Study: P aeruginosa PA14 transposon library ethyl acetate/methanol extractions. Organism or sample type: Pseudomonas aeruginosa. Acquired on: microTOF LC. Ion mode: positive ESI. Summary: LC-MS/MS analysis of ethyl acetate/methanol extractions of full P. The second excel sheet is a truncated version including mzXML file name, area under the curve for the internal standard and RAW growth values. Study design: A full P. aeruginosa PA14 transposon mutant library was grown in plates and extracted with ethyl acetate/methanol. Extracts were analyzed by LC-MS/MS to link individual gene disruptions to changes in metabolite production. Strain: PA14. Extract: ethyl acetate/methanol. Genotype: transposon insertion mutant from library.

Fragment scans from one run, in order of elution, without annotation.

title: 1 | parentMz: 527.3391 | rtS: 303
- 88.9454 <46>
- 124.9994 <48>
- 169.0459 <115>
- 184.0886 <40>
- 187.0550 <143>
- 189.1473 <46>
- 211.1325 <999>
- 212.1333 <61>
- 227.0931 <50>
- 257.1251 <48>
- 258.1525 <38>
- 288.1212 <57>
- 300.2335 <91>
- 301.2505 <65>
- 320.1457 <42>
- 330.1678 <44>
- 331.1530 <57>
- 352.1808 <38>
- 357.1883 <884>
- 358.1965 <172>
- 379.2421 <71>
- 381.2608 <769>
- 382.2677 <145>
- 383.2616 <75>
- 410.1857 <32>
- 415.2542 <26>
- 425.2773 <40>
- 433.2403 <46>
- 465.2948 <44>
- 525.3200 <50>

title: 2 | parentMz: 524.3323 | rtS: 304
- 71.0514 <144>
- 85.0313 <112>
- 98.9749 <156>
- 124.9994 <120>
- 129.0579 <108>
- 130.9985 <148>
- 135.1155 <269>
- 138.9955 <80>
- 143.0067 <84>
- 153.1335 <518>
- 158.9945 <136>
- 185.0844 <76>
- 187.0647 <329>
- 197.1369 <88>
- 211.1340 <570>
- 221.0347 <108>
- 227.1027 <120>
- 263.0399 <92>
- 263.1122 <128>
- 267.9210 <112>
- 284.0997 <124>
- 287.1266 <156>
- 292.9231 <88>
- 300.1452 <140>
- 300.2393 <245>
- 314.2202 <80>
- 342.7355 <177>
- 350.1861 <76>
- 357.1938 <457>
- 373.2277 <92>
- 379.2379 <261>
- 381.2633 <999>
- 382.2744 <104>
- 397.2267 <104>
- 418.2089 <108>
- 442.7379 <88>

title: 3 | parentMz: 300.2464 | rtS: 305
- 159.0705 <963>
- 160.0763 <151>
- 168.0820 <79>
- 172.0782 <685>
- 173.0835 <150>
- 184.0769 <367>
- 185.0836 <288>
- 186.0911 <255>
- 187.0942 <26>
- 199.1004 <28>
- 214.1231 <36>
- 228.1397 <44>
- 298.2199 <999>

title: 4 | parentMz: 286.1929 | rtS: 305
- 130.0738 <54>
- 147.0724 <37>
- 148.0662 <39>
- 159.0724 <133>
- 162.0553 <49>
- 174.0580 <183>
- 175.0647 <601>
- 176.0688 <196>
- 177.0827 <60>
- 184.0715 <49>
- 185.0760 <60>
- 186.0558 <999>
- 187.0569 <361>
- 188.0751 <232>
- 189.0775 <277>
- 200.0698 <99>
- 201.0846 <54>
- 202.0821 <153>
- 210.0962 <56>
- 214.0876 <52>
- 215.0938 <64>
- 225.1095 <43>
- 228.1031 <36>
- 240.1369 <49>
- 249.1389 <36>
- 284.2226 <37>

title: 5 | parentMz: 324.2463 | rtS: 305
- 109.1138 <45>
- 154.0826 <75>
- 156.0828 <53>
- 159.0697 <541>
- 160.0769 <308>
- 163.1444 <49>
- 168.0853 <126>
- 171.0702 <49>
- 172.0778 <999>
- 172.9510 <54>
- 173.0845 <374>
- 177.0488 <60>
- 182.0880 <83>
- 183.0667 <143>
- 184.0806 <363>
- 185.0910 <90>
- 186.0879 <77>
- 187.0867 <38>
- 190.0294 <47>
- 196.0826 <96>
- 198.0901 <639>
- 199.0975 <128>
- 200.1066 <73>
- 209.0995 <47>
- 210.0926 <88>
- 211.0951 <68>
- 212.1101 <51>
- 214.1156 <56>
- 224.1203 <38>
- 225.1133 <79>
- 227.1222 <47>
- 239.1305 <62>
- 240.1468 <45>
- 248.1840 <49>
- 271.1234 <88>
- 282.2125 <58>

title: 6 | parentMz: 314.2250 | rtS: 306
- 101.9454 <85>
- 102.0935 <82>
- 118.0721 <79>
- 146.0622 <146>
- 147.0442 <79>
- 153.1267 <91>
- 159.0733 <202>
- 162.0617 <231>
- 166.1212 <79>
- 167.0410 <169>
- 168.0822 <85>
- 169.0835 <207>
- 174.0542 <114>
- 175.0652 <999>
- 176.0703 <96>
- 184.0715 <204>
- 186.0786 <131>
- 188.0723 <715>
- 189.0770 <365>
- 190.0780 <76>
- 198.0959 <102>
- 199.0930 <146>
- 200.0997 <178>
- 202.0945 <82>
- 203.1061 <93>
- 207.0493 <82>
- 212.0912 <93>
- 220.0223 <88>
- 227.0934 <79>
- 242.1859 <82>
- 244.9712 <85>
- 245.1138 <245>
- 258.2143 <105>
- 288.2190 <126>
- 296.3427 <76>
- 312.2088 <242>

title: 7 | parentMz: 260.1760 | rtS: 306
- 122.0668 <189>
- 133.0566 <176>
- 146.0643 <419>
- 147.0724 <196>
- 148.0895 <243>
- 173.1523 <236>
- 175.0616 <999>
- 176.0664 <216>
- 184.0888 <142>
- 188.0768 <601>
- 247.1308 <209>
- 258.1631 <189>

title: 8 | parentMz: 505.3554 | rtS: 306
- 83.0885 <42>
- 93.0737 <28>
- 95.0867 <41>
- 97.0690 <36>
- 109.1072 <38>
- 111.1206 <43>
- 133.1007 <21>
- 135.1200 <241>
- 136.1178 <33>
- 153.1283 <999>
- 154.1388 <63>
- 161.1397 <23>
- 163.1526 <27>
- 171.1377 <559>
- 172.1411 <43>
- 503.3584 <25>

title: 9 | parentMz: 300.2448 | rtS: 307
- 116.0652 <52>
- 145.0491 <97>
- 147.0595 <67>
- 158.0620 <71>
- 158.1919 <63>
- 159.0679 <946>
- 160.0695 <101>
- 162.0470 <69>
- 168.0773 <52>
- 170.0886 <61>
- 172.0801 <705>
- 173.0802 <246>
- 175.0641 <124>
- 176.0662 <94>
- 183.9935 <50>
- 184.0760 <485>
- 185.0855 <420>
- 186.0903 <183>
- 188.0767 <82>
- 189.0685 <50>
- 198.0929 <97>
- 199.0838 <52>
- 200.1013 <57>
- 214.1257 <59>
- 224.1062 <42>
- 226.1049 <71>
- 242.1658 <42>
- 245.1007 <42>
- 257.1806 <52>
- 266.1088 <61>
- 268.1715 <57>
- 284.2073 <59>
- 298.2189 <999>

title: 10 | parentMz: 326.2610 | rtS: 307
- 158.0581 <42>
- 159.0691 <427>
- 160.0746 <72>
- 172.0775 <598>
- 173.0860 <169>
- 179.0899 <25>
- 181.0914 <29>
- 182.0964 <50>
- 183.0720 <102>
- 184.0794 <276>
- 185.0837 <192>
- 186.0885 <113>
- 187.0963 <35>
- 188.0707 <27>
- 196.0740 <24>
- 198.0940 <303>
- 199.1007 <132>
- 200.1046 <41>
- 201.1214 <23>
- 208.1051 <24>
- 210.0664 <26>
- 211.0949 <55>
- 212.1148 <80>
- 214.1247 <30>
- 224.1062 <29>
- 225.1092 <43>
- 228.1413 <23>
- 229.1051 <23>
- 238.1272 <21>
- 248.1436 <23>
- 256.1774 <30>
- 257.1806 <36>
- 271.1898 <27>
- 296.2050 <30>
- 324.2349 <999>
- 324.6550 <21>

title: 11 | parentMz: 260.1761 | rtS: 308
- 104.0540 <186>
- 146.0641 <418>
- 147.0719 <589>
- 148.0661 <155>
- 151.0827 <194>
- 175.0657 <999>
- 176.0686 <364>
- 186.0533 <387>
- 189.0773 <364>

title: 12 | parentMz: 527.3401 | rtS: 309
- 98.9814 <64>
- 116.9872 <33>
- 121.9823 <28>
- 135.1157 <42>
- 169.0522 <171>
- 172.1389 <32>
- 176.9979 <40>
- 186.0311 <45>
- 187.0595 <109>
- 188.0534 <39>
- 193.1217 <67>
- 203.0334 <37>
- 211.1315 <700>
- 221.1013 <31>
- 227.0934 <42>
- 245.0211 <36>
- 245.1050 <30>
- 255.0896 <30>
- 263.0381 <49>
- 263.1187 <33>
- 269.1111 <31>
- 287.1248 <30>
- 305.1353 <32>
- 309.1231 <35>
- 323.1296 <33>
- 329.1266 <49>
- 334.3275 <53>
- 349.1496 <39>
- 357.1897 <545>
- 358.1924 <178>
- 359.1895 <37>
- 363.2477 <33>
- 379.2119 <33>
- 381.2604 <999>
- 382.2676 <248>
- 512.0183 <35>
